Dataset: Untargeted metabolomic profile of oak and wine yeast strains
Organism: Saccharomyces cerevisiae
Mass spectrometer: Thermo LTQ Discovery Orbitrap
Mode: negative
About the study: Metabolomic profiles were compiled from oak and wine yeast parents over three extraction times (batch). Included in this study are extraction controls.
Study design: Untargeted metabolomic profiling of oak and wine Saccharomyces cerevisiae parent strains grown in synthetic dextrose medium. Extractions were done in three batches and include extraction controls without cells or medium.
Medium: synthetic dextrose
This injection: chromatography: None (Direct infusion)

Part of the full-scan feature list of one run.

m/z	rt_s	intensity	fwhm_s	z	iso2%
221.013	16	5.6e4	9	-	-
200.982	16	5.0e4	7	-	-
99.007	16	4.5e4	11	-	-
699.867	16	4.2e4	6	-	-
216.125	16	3.9e4	11	-	-
143.108	16	3.7e4	6	-	-
242.956	16	3.7e4	3	-	-
215.033	16	2.9e4	4	-	-
351.222	17	2.9e5	8	-	-
205.053	17	7.3e4	12	-	-
321.211	17	6.0e4	4	-	-
198.955	17	5.3e4	5	-	-
783.214	17	3.5e4	6	-	-
274.897	17	8.2e4	8	-	-
195.804	18	6.5e4	16	-	-
224.907	18	5.5e4	7	-	-
162.999	18	4.0e4	7	-	-
274.869	18	3.8e4	13	-	-
330.864	18	3.4e4	7	-	-
112.986	18	4.3e4	6	-	-
127.038	18	4.0e4	5	-	-
59.051	19	1.5e5	8	-	-
236.912	19	7.3e4	13	-	-
142.997	19	4.0e4	9	-	-
299.202	19	3.9e4	11	-	-
78.967	19	3.2e4	6	-	-
258.894	20	3.8e4	6	-	-
76.970	21	1.0e6	16	-	-
157.064	21	5.1e4	9	-	-
783.204	21	3.5e4	5	-	-
95.981	22	1.4e5	24	-	-
485.978	22	4.8e4	3	-	-
254.875	22	4.0e4	3	-	-
173.958	22	3.5e4	3	-	-
314.890	22	6.0e4	12	-	-
217.002	22	2.6e4	3	-	-
219.067	23	3.7e4	9	-	-
263.028	24	5.0e4	17	-	-
196.864	24	2.8e4	11	-	-
317.899	24	2.3e4	5	-	-
206.912	24	4.4e4	12	-	-
338.861	24	2.9e4	4	-	-
116.962	25	4.8e4	17	-	-
314.874	25	3.0e4	8	-	-
783.216	25	4.0e4	2	-	-
258.894	27	4.7e4	4	-	-
216.005	28	3.7e4	7	-	-
196.961	28	2.6e4	4	-	-
76.970	28	1.1e6	14	-	-
78.967	28	3.9e4	11	-	-
783.206	28	3.6e4	14	-	-
178.964	29	4.9e4	6	-	-
302.927	29	4.7e4	18	-	-
399.749	29	4.4e4	19	-	-
254.875	29	3.8e4	4	-	-
66.086	30	2.4e4	11	-	-
232.897	31	2.7e4	7	-	-
183.026	31	3.5e4	5	-	-
280.904	32	4.5e4	12	-	-
416.843	32	3.7e4	5	-	-
196.862	32	2.6e4	2	-	-
338.861	32	4.7e4	12	-	-
157.064	32	4.2e4	10	-	-
224.907	32	3.6e4	4	-	-
436.830	32	2.6e4	3	-	-
288.896	33	6.2e4	20	-	-
225.008	33	4.0e4	8	-	-
94.981	33	2.9e6	14	-	-
282.253	33	5.4e4	10	-	-
172.930	33	4.2e4	11	-	-
367.217	33	3.0e4	3	-	-
76.964	33	2.9e4	4	-	-
102.061	33	2.6e4	2	-	-
195.940	34	4.0e4	15	-	-
699.871	34	3.8e4	7	-	-
159.007	34	3.6e4	6	-	-
196.816	35	2.3e4	4	-	-
279.164	36	3.4e4	2	-	-
318.121	36	3.4e4	6	-	-
160.950	36	3.3e4	4	-	-
399.733	37	3.2e4	4	-	-
344.865	38	3.1e4	7	-	-
76.964	38	3.0e4	6	-	-
159.007	38	2.5e4	3	-	-
220.981	39	3.1e4	4	-	-
103.058	39	9.9e4	5	-	-
143.108	39	2.9e4	5	-	-
195.805	40	6.7e4	8	-	-
236.912	40	3.7e4	12	-	-
400.869	41	3.2e4	3	-	-
115.017	41	2.5e4	5	-	-
279.165	42	3.4e4	4	-	-
